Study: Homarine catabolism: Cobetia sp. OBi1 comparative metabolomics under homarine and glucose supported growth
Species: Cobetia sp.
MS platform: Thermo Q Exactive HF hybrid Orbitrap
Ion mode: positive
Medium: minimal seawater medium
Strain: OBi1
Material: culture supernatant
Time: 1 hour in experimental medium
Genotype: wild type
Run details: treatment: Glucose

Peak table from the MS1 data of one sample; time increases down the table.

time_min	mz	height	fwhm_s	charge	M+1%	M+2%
0.08	219.048	8.2e4	9	-	-	-
0.09	122.097	1.3e5	8	-	-	-
0.09	145.097	1.1e5	5	-	-	-
0.09	154.087	9.4e4	4	-	-	-
0.09	156.102	8.3e4	4	-	-	-
0.09	101.108	6.7e4	6	-	-	-
0.09	124.000	5.8e4	7	-	-	-
0.11	143.082	1.2e5	5	-	-	-
0.11	151.087	8.9e4	8	-	-	-
0.11	67.042	8.8e4	5	-	-	-
0.11	141.102	7.9e4	5	-	-	-
0.11	68.050	5.4e4	10	-	-	-
0.11	164.107	4.7e4	8	-	-	-
0.11	157.098	4.4e4	5	-	-	-
0.11	153.091	2.6e4	23	-	-	-
0.13	283.070	1.3e5	27	-	-	-
0.13	136.022	1.2e5	20	-	-	-
0.13	117.103	7.7e4	8	-	-	-
0.13	167.082	7.6e4	6	-	-	-
0.13	150.092	6.0e4	5	-	-	-
0.13	120.056	5.0e4	7	-	-	-
0.13	159.113	5.0e4	8	-	-	-
0.13	147.113	4.8e4	8	-	-	-
0.13	227.540	4.7e4	6	-	-	-
0.13	180.102	4.0e4	9	-	-	-
0.13	211.108	4.0e4	9	-	-	-
0.13	165.103	3.8e4	6	-	-	-
0.13	187.087	3.8e4	26	-	-	-
0.13	120.081	3.1e4	15	-	-	-
0.13	115.076	2.8e4	25	-	-	-
0.14	268.155	1.0e5	11	-	-	-
0.14	257.153	8.4e4	14	-	-	-
0.14	436.343	8.3e4	18	-	-	-
0.14	154.119	7.1e4	6	-	-	-
0.14	410.161	6.3e4	6	-	-	-
0.14	363.088	5.7e4	6	-	-	-
0.14	396.395	4.4e4	10	-	-	-
0.14	156.991	4.2e4	18	-	-	-
0.14	130.065	3.8e4	26	-	-	-
0.14	210.029	3.0e4	7	-	-	-
0.14	180.982	2.5e4	17	-	-	-
0.14	186.953	2.3e4	6	-	-	-
0.16	283.144	8.8e4	7	-	-	-
0.16	189.135	4.2e4	12	-	-	-
0.16	270.148	3.6e4	6	-	-	-
0.16	421.141	1.8e4	9	-	-	-
0.17	73.040	1.1e5	45	-	-	-
0.17	339.182	8.4e4	74	-	-	-
0.17	312.230	5.3e4	18	-	-	-
0.17	408.146	3.3e4	11	-	-	-
0.17	126.078	3.1e4	30	-	-	-
0.17	231.077	2.6e4	4	-	-	-
0.17	213.065	2.2e4	9	-	-	-
0.19	358.202	8.2e4	61	-	-	-
0.19	315.301	5.1e4	73	-	-	-
0.19	134.072	4.3e4	36	-	-	-
0.19	186.186	3.7e4	20	-	-	-
0.19	220.170	2.7e4	30	-	-	-
0.19	156.139	2.3e4	36	-	-	-
0.21	312.195	1.3e5	33	-	-	-
0.21	329.149	9.2e4	45	-	-	-
0.21	371.327	3.2e4	9	-	-	-
0.21	164.137	3.1e4	35	-	-	-
0.21	196.081	2.7e4	9	-	-	-
0.21	352.260	2.1e4	5	-	-	-
0.22	388.212	4.9e4	14	-	-	-
0.22	299.155	2.9e4	9	-	-	-
0.22	227.536	2.3e4	8	-	-	-
0.24	428.276	3.3e4	21	-	-	-
0.24	213.160	2.6e4	6	-	-	-
0.24	203.101	2.5e4	8	-	-	-
0.24	84.058	2.1e4	5	-	-	-
0.24	70.041	2.1e4	10	-	-	-
0.24	198.185	1.7e4	9	-	-	-
0.25	135.102	2.3e4	47	-	-	-
0.25	324.217	2.3e4	12	-	-	-
0.27	493.328	3.0e4	52	-	-	-
0.27	330.264	2.9e4	17	-	-	-
0.27	89.060	2.3e4	23	-	-	-
0.27	243.207	2.0e4	9	-	-	-
0.27	130.123	1.7e4	10	-	-	-
0.29	134.097	3.6e4	20	-	-	-
0.29	431.385	3.4e4	23	-	-	-
0.29	179.064	3.4e4	62	-	-	-
0.29	371.092	2.9e4	73	-	-	-
0.29	302.306	2.9e4	82	-	-	-
0.29	328.210	2.7e4	35	-	-	-
0.29	230.093	2.7e4	35	-	-	-
0.29	370.139	2.6e4	12	-	-	-
0.29	314.148	2.1e4	8	-	-	-
0.29	297.192	2.0e4	11	-	-	-
0.29	167.107	1.9e4	8	-	-	-
0.30	135.077	6.2e4	52	-	-	-
0.30	286.118	5.5e4	22	-	-	-
0.30	141.984	3.0e4	33	-	-	-
0.30	85.040	2.3e4	57	-	-	-
0.30	258.280	2.2e4	8	-	-	-
0.30	127.062	2.1e4	21	-	-	-
0.32	329.280	5.0e4	31	-	-	-
0.33	172.153	3.3e4	27	-	-	-
